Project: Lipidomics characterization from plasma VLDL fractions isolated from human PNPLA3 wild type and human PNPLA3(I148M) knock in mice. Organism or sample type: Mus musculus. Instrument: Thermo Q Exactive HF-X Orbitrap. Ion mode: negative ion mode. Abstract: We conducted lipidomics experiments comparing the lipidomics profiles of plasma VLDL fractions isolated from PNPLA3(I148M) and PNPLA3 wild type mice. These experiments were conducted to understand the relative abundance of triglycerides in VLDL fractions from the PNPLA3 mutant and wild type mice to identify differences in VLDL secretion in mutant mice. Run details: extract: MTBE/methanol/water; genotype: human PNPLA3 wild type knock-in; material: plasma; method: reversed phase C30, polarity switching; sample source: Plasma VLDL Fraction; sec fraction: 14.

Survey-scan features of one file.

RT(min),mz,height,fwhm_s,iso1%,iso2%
7.96,201.0988,9.0e4,24,-,-
7.96,376.0678,6.5e4,10,-,-
7.97,480.9606,5.8e4,7,-,-
8.00,244.1138,7.4e4,29,-,-
8.02,688.7869,7.9e4,11,-,-
8.02,249.9636,7.3e4,6,-,-
8.02,688.9582,7.2e4,7,-,-
8.02,231.0484,6.4e4,7,-,-
8.05,343.1240,6.4e4,7,-,-
8.05,522.9103,5.7e4,4,-,-
8.05,492.8559,5.6e4,11,-,-
8.06,737.5817,4.4e4,9,-,-
8.08,224.9317,1.3e5,56,-,-
8.08,236.9297,1.0e5,12,-,-
8.08,490.8586,6.8e4,11,-,-
8.09,249.1171,9.0e4,35,-,-
8.09,838.9484,8.5e4,19,-,-
8.09,235.9192,6.4e4,9,-,-
8.11,262.9895,8.9e4,28,-,-
8.11,208.0725,8.7e4,154,-,-
8.11,456.8980,6.3e4,48,-,-
8.12,212.9649,6.6e4,42,-,-
8.12,378.9319,4.8e4,6,-,-
8.14,542.8534,7.2e4,15,-,-
8.15,452.9233,1.2e5,23,-,-
8.15,548.8824,6.0e4,15,-,-
8.17,249.9639,8.8e4,18,-,-
8.17,582.8827,6.2e4,10,-,-
8.17,636.8779,5.3e4,13,-,-
8.18,249.2139,8.2e4,26,-,-
8.20,763.6045,5.4e4,13,-,-
8.21,576.8828,8.4e4,4,-,-
8.23,586.8371,8.5e4,10,-,-
8.23,573.8911,4.8e4,7,-,-
8.25,668.8426,7.5e4,6,-,-
8.25,376.0682,6.7e4,7,-,-
8.25,227.0280,6.0e4,17,-,-
8.27,299.0979,7.0e4,9,-,-
8.27,670.8381,4.7e4,10,-,-
8.27,571.8940,4.5e4,4,-,-
8.28,514.9212,7.3e4,24,-,-
8.31,762.6019,1.0e5,17,-,-
8.31,634.8812,7.7e4,9,-,-
8.33,362.9414,6.8e4,10,-,-
8.33,267.0679,6.0e4,12,-,-
8.33,605.8549,4.4e4,6,-,-
8.34,343.1243,4.6e4,7,-,-
8.36,690.7839,5.8e4,7,-,-
8.37,576.8820,9.0e4,11,-,-
8.37,353.9547,6.9e4,7,-,-
8.39,492.8559,7.2e4,9,-,-
8.39,253.1448,6.0e4,17,-,-
8.39,458.8945,5.9e4,11,-,-
8.40,224.9272,1.2e5,19,-,-
8.40,616.8699,9.0e4,11,-,-
8.40,245.9889,7.1e4,6,-,-
8.42,534.9314,8.4e4,68,-,-
8.42,244.1138,8.3e4,27,-,-
8.42,236.9298,7.0e4,4,-,-
8.42,508.8939,6.1e4,8,-,-
8.43,844.9488,6.4e4,6,-,-
8.43,200.9189,5.3e4,10,-,-
8.45,248.9323,7.7e4,5,-,-
8.45,330.1118,7.4e4,8,-,-
8.46,294.9539,8.7e4,7,-,-
8.46,590.8981,8.2e4,9,-,-
8.46,399.9599,4.7e4,4,-,-
8.48,756.9447,5.7e4,13,-,-
8.49,248.8262,9.4e4,6,-,-
8.49,249.2138,5.8e4,7,-,-
8.51,582.8819,8.4e4,9,-,-
8.52,634.8813,8.7e4,19,-,-
8.55,224.9307,1.3e5,31,-,-
8.56,248.8282,1.0e5,50,-,-
8.56,586.8379,9.5e4,6,-,-
8.56,247.7946,9.2e4,35,-,-
8.56,688.9581,5.2e4,23,-,-
8.58,362.9415,6.9e4,9,-,-
8.58,384.9485,5.8e4,16,-,-
8.61,229.0081,6.7e4,5,-,-
8.61,838.9484,6.6e4,19,-,-
8.62,616.8702,8.8e4,4,-,-
8.62,250.9805,8.1e4,39,-,-
8.62,403.0930,5.6e4,7,-,-
8.64,540.9236,6.9e4,48,-,-
8.64,353.9547,6.9e4,11,-,-
8.65,325.1845,7.1e4,16,-,-
8.65,209.1542,5.8e4,11,-,-
8.70,253.1448,6.4e4,16,-,-
8.70,343.1239,6.1e4,9,-,-
8.70,486.9521,5.4e4,8,-,-
8.71,642.8071,9.3e4,20,-,-
8.71,262.9895,9.0e4,19,-,-
8.71,231.0484,8.8e4,22,-,-
8.71,248.9316,6.1e4,8,-,-
8.74,376.0678,6.9e4,11,-,-
8.74,372.1275,6.0e4,8,-,-
8.76,248.9374,1.9e5,16,-,-
8.77,267.0680,6.7e4,10,-,-
8.79,249.9639,9.4e4,14,-,-
